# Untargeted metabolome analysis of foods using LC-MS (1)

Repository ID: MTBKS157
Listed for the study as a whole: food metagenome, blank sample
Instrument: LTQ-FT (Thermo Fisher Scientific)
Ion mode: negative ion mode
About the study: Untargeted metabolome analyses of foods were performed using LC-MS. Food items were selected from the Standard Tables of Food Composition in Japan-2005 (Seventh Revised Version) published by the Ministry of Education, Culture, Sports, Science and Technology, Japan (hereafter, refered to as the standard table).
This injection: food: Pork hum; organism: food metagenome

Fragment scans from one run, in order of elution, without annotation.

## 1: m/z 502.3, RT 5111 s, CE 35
305.3 100
306.4 31

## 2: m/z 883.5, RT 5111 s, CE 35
255.3 5
293.2 4
311.3 3
328.4 9
329.3 100
391.4 6
465.3 44
553.4 19
571.5 13
626.8 6
627.4 30
645.4 4
703.5 4
721.6 16
725.5 4
822.5 2
832.5 12
833.6 3

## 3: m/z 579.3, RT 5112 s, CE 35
179.0 2
255.3 26
269.3 6
323.2 27
341.2 100
528.3 54
529.4 28
543.2 3
561.3 3

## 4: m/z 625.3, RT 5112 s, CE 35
462.4 100
463.4 31
534.5 3
579.3 86

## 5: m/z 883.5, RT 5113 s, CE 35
255.2 11
293.2 2
297.3 2
315.3 3
327.4 3
328.2 6
329.3 100
391.2 8
465.4 39
553.4 16
571.4 17
627.3 37
645.4 4
700.4 3
703.6 3
720.6 2
721.7 12
832.6 3

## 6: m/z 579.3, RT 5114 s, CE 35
178.9 2
255.3 27
269.2 3
297.2 4
323.2 26
341.2 100
528.3 42
529.4 25

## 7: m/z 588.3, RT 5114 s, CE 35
528.3 100
529.3 28

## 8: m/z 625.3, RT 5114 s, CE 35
462.4 100
463.4 25
504.3 3
534.4 3
579.3 85
606.4 2

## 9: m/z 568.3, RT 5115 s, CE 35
481.3 100
532.2 4

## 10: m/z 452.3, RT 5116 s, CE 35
196.0 2
255.2 100

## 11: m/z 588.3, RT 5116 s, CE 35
528.3 100
529.3 38

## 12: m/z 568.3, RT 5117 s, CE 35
463.3 4
481.3 100
532.2 10

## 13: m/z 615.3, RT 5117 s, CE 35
255.4 10
323.2 9
341.2 35
453.3 7
502.3 8
554.4 5
570.9 2
579.3 100
597.3 2

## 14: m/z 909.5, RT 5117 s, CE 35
281.4 16
329.3 100
417.3 7
465.3 45
579.4 14
597.3 16
627.4 27
729.6 8
747.6 13
758.6 6
770.6 3
832.8 7
848.9 6
849.8 8
850.5 34
863.5 6
873.3 3
891.6 6

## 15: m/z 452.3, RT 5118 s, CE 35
196.0 2
255.2 100

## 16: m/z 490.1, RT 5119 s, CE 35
452.2 3
454.2 100

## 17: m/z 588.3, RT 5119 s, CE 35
528.3 100
529.3 41

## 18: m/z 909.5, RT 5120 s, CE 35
281.5 9
329.3 100
417.4 10
465.4 45
579.5 9
597.3 13
627.3 32
645.6 5
725.8 5
729.6 12
746.9 10
747.5 11
757.3 5
848.6 9
849.5 34
850.5 45
855.6 6
865.1 7

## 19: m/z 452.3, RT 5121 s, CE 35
196.0 2
255.2 100

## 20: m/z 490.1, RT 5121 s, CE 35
454.2 100

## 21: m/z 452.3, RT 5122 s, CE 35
255.2 100
256.2 19

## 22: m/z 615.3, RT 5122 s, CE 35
323.1 19
341.3 37
453.4 7
548.4 3
552.6 2
554.4 8
555.7 3
579.3 100
583.4 3

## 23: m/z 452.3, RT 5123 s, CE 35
196.1 2
255.2 100
256.3 20

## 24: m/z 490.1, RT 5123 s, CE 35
452.3 2
454.2 100

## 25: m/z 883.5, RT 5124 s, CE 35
255.3 6
329.3 100
330.4 16
391.4 5
465.3 42
466.3 7
553.3 19
554.3 5
571.5 13
572.4 3
627.4 33
628.3 7
645.4 4
704.7 4
721.5 15
722.6 4
804.5 12
825.5 7

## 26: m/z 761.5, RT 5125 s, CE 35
293.3 20
309.3 4
311.4 4
327.2 2
329.3 18
375.3 4
431.4 2
633.6 2
661.4 4
695.5 5
725.2 2
743.5 100
744.4 7

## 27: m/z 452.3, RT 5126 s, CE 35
255.3 100
256.3 14

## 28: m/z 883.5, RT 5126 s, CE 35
255.3 9
293.2 3
329.3 100
330.3 19
391.4 3
465.4 35
466.3 10
553.5 14
554.3 3
571.4 10
572.3 5
627.4 39
628.4 13
645.3 4
721.4 14
722.6 2
804.5 6
825.6 20

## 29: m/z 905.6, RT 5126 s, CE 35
327.5 5
452.4 100
463.3 16
544.1 6
548.0 11
579.2 16
619.7 13
626.1 13
643.7 10
651.2 25
730.6 11
819.6 9
827.5 6
843.7 7
845.9 7
846.5 20
886.2 17
887.6 8

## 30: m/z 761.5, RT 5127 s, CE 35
293.2 14
309.4 4
311.3 3
329.4 15
383.2 3
633.7 4
649.6 2
695.4 6
717.4 4
743.5 100
744.4 4
